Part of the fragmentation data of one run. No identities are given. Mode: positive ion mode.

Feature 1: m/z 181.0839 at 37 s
93.0706;106 95.0295;94
116.9841;115 117.9877;106
124.0361;119 134.9979;94
139.9603;123 148.9777;128
163.1523;115 181.0836;999

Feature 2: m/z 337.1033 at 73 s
120.9983;59 168.0394;44
174.9835;59 182.9298;59
203.0252;59 213.0084;46
239.9767;57 256.9844;37
295.0375;53 337.1050;999

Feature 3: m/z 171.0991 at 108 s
81.0699;117 84.9604;162
125.0926;90 127.0599;79
129.9358;75 150.0126;98
151.9471;90 161.0241;94
167.0085;204 171.1001;999

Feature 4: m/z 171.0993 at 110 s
95.0287;134 120.0218;113
134.9458;117 142.0529;71
143.9984;96 148.0174;209
149.9425;92 153.9765;150
167.0146;201 171.0967;999

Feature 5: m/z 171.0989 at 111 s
84.9520;94 106.9880;76
116.0715;73 128.0802;73
134.9367;103 135.0101;112
139.0173;130 143.9970;79
169.0336;94 171.1001;999

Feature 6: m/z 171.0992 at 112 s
84.9626;75 107.0819;51
112.0468;57 118.9917;62
130.0582;64 155.0720;49
171.0970;999

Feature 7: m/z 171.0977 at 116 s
84.9600;155 88.9528;53
102.9676;60 142.0675;53
143.0379;76 147.9689;73
171.0983;999

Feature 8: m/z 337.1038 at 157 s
95.0498;87 177.0073;94
202.0359;87 256.9709;97
275.0125;104 278.9892;90
287.1709;94 307.8763;111
335.1982;118 337.1076;999

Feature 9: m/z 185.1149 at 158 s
84.0892;88 93.0367;77
116.9862;110 118.9459;66
145.9520;69 163.0150;69
163.1132;69 167.9962;74
176.0211;88 185.1140;999

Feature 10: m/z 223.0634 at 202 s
112.9573;113 114.0645;232
138.9577;204 181.0042;197
189.0502;127 198.9696;113
207.0179;183 207.0636;211
209.0088;127 223.0656;999

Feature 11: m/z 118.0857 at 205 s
98.6013;42 118.0846;999

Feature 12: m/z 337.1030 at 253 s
141.0011;148 153.0182;103
190.9933;79 219.0424;89
226.9291;79 237.0157;76
244.9402;113 253.8465;93
297.2019;106 337.1046;999

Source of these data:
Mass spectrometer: maXis
Run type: blank
Method: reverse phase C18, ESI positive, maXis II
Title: twin study
Keywords: fecal, NAFLD, twins
MassIVE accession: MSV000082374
